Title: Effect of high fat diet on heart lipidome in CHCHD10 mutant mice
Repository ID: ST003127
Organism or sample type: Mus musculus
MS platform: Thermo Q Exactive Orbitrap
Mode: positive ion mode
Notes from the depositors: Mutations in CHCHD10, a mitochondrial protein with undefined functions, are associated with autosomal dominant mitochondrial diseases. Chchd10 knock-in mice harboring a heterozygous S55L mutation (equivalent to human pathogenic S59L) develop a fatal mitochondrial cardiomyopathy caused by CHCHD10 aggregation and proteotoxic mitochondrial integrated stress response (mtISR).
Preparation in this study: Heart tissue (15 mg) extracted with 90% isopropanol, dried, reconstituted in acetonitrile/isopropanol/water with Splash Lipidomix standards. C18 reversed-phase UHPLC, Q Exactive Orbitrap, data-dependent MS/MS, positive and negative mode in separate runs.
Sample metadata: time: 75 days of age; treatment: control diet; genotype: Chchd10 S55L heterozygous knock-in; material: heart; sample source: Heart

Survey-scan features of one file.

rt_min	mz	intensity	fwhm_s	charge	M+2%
3.31	558.4198	3.7e6	11	1	8
3.31	768.5360	9.8e5	7	1	-
3.33	329.0042	1.0e6	8	1	29
3.33	435.3318	4.4e5	6	-	-
3.35	368.2788	3.1e5	23	-	-
3.35	836.5911	2.9e5	11	-	-
3.35	396.2939	2.6e5	5	-	-
3.37	372.3184	5.9e5	157	-	-
3.39	412.3047	1.9e6	10	1	2
3.39	792.5662	2.8e5	11	-	-
3.45	748.5398	2.9e5	12	1	-
3.47	344.2788	1.3e6	10	1	2
3.51	704.5140	3.0e5	12	1	11
3.55	583.2541	2.4e6	12	1	8
3.57	343.2949	5.0e5	10	1	-
3.59	660.4880	3.5e5	11	1	9
3.59	617.4338	2.6e5	13	2	-
3.61	302.2142	3.9e5	9	1	8
3.63	616.4620	2.8e6	12	1	8
3.65	388.3049	4.6e6	13	1	3
3.69	288.2527	1.9e6	9	1	1
3.69	688.4830	2.7e5	13	1	-
3.69	595.4206	2.6e5	15	2	-
3.72	573.4075	2.9e5	12	2	-
3.76	551.3945	2.7e5	13	2	-
3.78	387.1924	2.7e6	10	1	3
3.78	432.2502	1.3e6	7	1	3
3.78	425.1481	8.2e5	9	1	8
3.78	409.1743	3.5e5	7	1	-
3.78	488.3128	3.1e5	10	1	-
3.78	806.5821	3.1e5	11	1	14
3.84	762.5560	3.2e5	12	1	12
3.86	529.3815	2.8e5	12	2	-
3.90	718.5299	3.8e5	12	1	12
3.92	370.2947	1.4e6	11	1	3
3.96	304.2994	2.9e5	10	1	-
3.98	674.5038	2.5e6	12	1	10
3.98	624.4415	2.9e5	12	2	-
4.00	430.2734	4.8e6	10	1	5
4.04	602.4283	3.4e5	11	2	-
4.08	864.6240	2.7e5	11	1	16
4.10	414.3206	4.2e6	15	1	4
4.10	580.4154	3.6e5	12	2	-
4.15	392.2536	1.2e6	9	1	3
4.15	493.3742	7.8e5	9	1	4
4.15	820.5976	3.2e5	12	1	13
4.17	558.4022	3.2e5	12	2	-
4.19	396.3101	5.3e5	10	1	-
4.21	536.3893	3.2e5	11	2	-
4.25	776.5716	4.5e5	12	1	13
4.29	583.2543	1.1e6	10	1	9
4.31	732.5454	2.5e6	12	1	10
4.31	570.2819	1.8e6	9	1	6
4.31	653.4623	3.0e5	12	2	-
4.31	514.3762	2.9e5	12	2	-
4.33	478.3210	1.6e6	10	1	7
4.33	492.3630	3.2e5	11	2	-
4.35	631.4492	3.8e5	12	2	-
4.39	370.2945	8.3e5	11	1	3
4.39	609.4361	4.2e5	12	2	-
4.41	542.3233	8.4e5	11	1	6
4.45	361.2729	5.1e6	8	1	3
4.45	621.3023	4.0e6	8	1	8
4.45	440.3362	2.6e6	13	1	4
4.45	643.2843	1.9e6	8	1	9
4.45	603.2918	1.6e6	8	1	7
4.45	638.3288	7.8e5	8	1	8
4.45	464.3363	5.7e5	8	1	7
4.45	665.2661	4.9e5	10	1	7
4.45	659.2534	4.4e5	8	1	14
4.45	922.6654	3.2e5	11	1	16
4.47	280.2629	1.0e6	8	1	-
4.47	298.2735	7.3e5	8	1	-
4.47	587.4230	4.6e5	12	2	-
4.51	437.3730	9.2e5	8	1	4
4.51	878.6392	3.1e5	11	1	15
4.53	565.4099	4.0e5	12	2	-
4.53	704.4959	2.9e5	12	2	-
4.57	337.2730	8.0e5	9	1	3
4.57	597.3027	4.5e5	9	1	8
4.57	834.6134	3.7e5	12	1	15
4.57	619.2846	2.7e5	10	1	-
4.59	682.4830	3.7e5	12	2	-
4.61	543.3970	3.9e5	12	2	-
4.67	790.5871	2.0e6	12	1	13
4.67	660.4699	4.2e5	11	2	-
4.69	521.3840	3.8e5	11	2	-
4.71	372.3098	4.6e6	10	1	3
4.71	638.4571	4.6e5	11	2	-
4.71	468.3078	3.7e5	9	1	-
4.76	518.3236	1.1e6	16	1	10
4.76	332.3306	2.7e5	10	1	-
4.78	288.2528	4.2e6	9	1	2
4.78	310.2348	1.5e6	9	1	2
4.78	499.3709	3.2e5	11	2	-
4.80	396.3102	7.0e5	15	1	-
4.80	616.4438	4.5e5	11	2	-
4.84	594.4313	4.8e5	12	2	-
4.84	936.6817	3.2e5	11	1	14
4.84	733.5173	2.8e5	11	2	-
4.86	466.3522	4.5e5	15	1	-
4.90	711.5040	3.0e5	13	2	-
4.92	892.6551	3.2e5	11	-	-
4.92	371.3260	3.1e5	11	1	-
4.94	689.4907	4.6e5	11	2	-
4.94	565.2698	3.6e5	10	1	-
4.96	572.4178	5.0e5	12	2	-
4.96	509.2868	3.3e5	8	1	-
4.96	531.2689	2.9e5	8	-	-
4.98	337.2729	9.5e5	10	1	-
4.98	550.4045	6.4e5	12	2	-
5.00	494.3231	5.4e6	8	1	4
5.00	667.4774	5.8e5	10	2	-
5.00	516.3045	2.7e5	8	-	-
5.02	468.3075	2.6e6	7	1	5
5.02	606.2941	2.1e6	6	1	8
5.02	848.6284	1.7e6	12	1	15
5.02	363.2884	1.4e6	8	1	-
5.02	675.2984	2.7e5	7	1	-
5.04	590.3204	5.2e6	8	1	6
5.04	623.3178	7.8e5	8	1	12
5.04	645.3001	4.5e5	7	1	-
5.06	398.3255	4.1e6	11	1	4
5.06	422.3254	9.6e5	8	1	-
5.06	433.3311	3.4e5	13	2	-
5.06	1038.7483	2.9e5	11	1	-
5.08	645.4641	6.9e5	11	2	-
5.10	528.3915	5.3e5	11	2	-
5.10	762.5373	2.9e5	12	2	-
5.14	623.4512	5.5e5	10	2	-
5.14	506.3784	4.0e5	11	2	-
5.16	572.2970	5.4e5	10	1	7
5.16	468.3885	2.7e5	7	-	-
5.16	994.7225	2.6e5	12	-	-
5.18	655.3144	5.0e5	7	1	-
5.20	332.3303	1.2e6	7	1	-
5.20	601.4383	6.5e5	11	2	-
5.20	740.5240	4.0e5	11	2	-
5.20	258.2785	2.9e5	7	-	-
5.22	718.5110	5.4e5	9	2	-
5.22	712.5190	4.6e5	8	1	-
5.22	509.2862	3.2e5	7	1	-
5.22	340.3201	2.8e5	8	-	-
5.24	582.2940	5.3e6	7	1	10
5.24	590.3202	2.7e6	8	1	10
5.24	606.2940	1.4e6	7	1	-
5.24	484.3645	4.9e5	11	2	-
5.26	548.2732	4.6e6	8	1	7
5.26	596.3330	1.9e6	8	1	-
5.26	385.2726	1.8e6	7	1	-
5.26	564.2482	8.5e5	7	1	9
5.26	570.2555	8.4e5	9	1	-
5.26	1069.6214	6.7e5	6	1	-
5.26	1087.6696	6.5e5	5	1	-
5.26	1051.5748	5.4e5	7	1	-
5.26	532.2792	5.0e5	10	-	-
5.26	950.6954	4.6e5	8	1	-
5.26	1091.6035	4.1e5	5	1	-
5.26	628.2906	3.6e5	6	-	-
5.26	1073.5573	3.0e5	6	-	-
5.28	516.3051	9.1e5	13	1	-
5.28	579.4251	8.8e5	9	2	-
5.28	696.4974	7.8e5	8	2	-
5.28	668.4927	6.8e5	9	1	-
5.28	813.5703	2.8e5	5	2	-
5.30	906.6694	1.4e6	10	1	-
5.32	462.3522	7.9e5	9	2	-
5.32	567.2855	3.9e5	12	-	-
5.32	486.3783	3.5e5	8	-	-
5.32	258.2420	3.4e5	6	-	-
5.33	453.8383	5.9e5	7	-	-
5.33	624.4659	5.8e5	8	1	-
5.33	770.0460	4.4e5	10	-	-
5.33	645.3006	3.8e5	6	-	-
5.33	791.5568	3.6e5	8	2	-
5.35	557.4108	8.9e5	9	2	-
5.35	363.2880	7.1e5	8	1	-
5.35	502.3266	7.1e5	10	-	-
5.35	1085.6507	5.2e5	7	-	-
5.35	1096.7885	3.3e5	5	-	-
5.37	1061.6510	2.3e6	6	1	-
5.37	627.2975	8.5e5	8	1	-
5.37	674.4847	7.7e5	9	2	-
5.37	512.3344	7.6e5	7	-	-
5.37	652.4709	6.5e5	8	2	-
5.37	604.2898	6.3e5	8	-	-
5.37	623.3180	6.3e5	7	1	-
5.37	662.2775	4.5e5	5	-	-
5.37	605.3070	2.6e5	9	-	-
5.39	610.3073	8.2e5	7	-	-
5.39	300.2523	8.0e5	8	-	-
5.39	535.3996	7.2e5	8	2	-
5.39	1045.6222	5.0e5	8	1	-
5.39	1089.6824	4.8e5	5	-	-
5.39	386.3252	3.6e5	8	-	-
5.39	322.2344	3.5e5	8	-	-
5.39	666.4743	2.7e5	12	-	-
5.41	1021.6221	7.4e5	5	1	-
5.41	1067.6044	6.6e5	6	1	-
5.41	608.3100	5.7e5	5	-	-
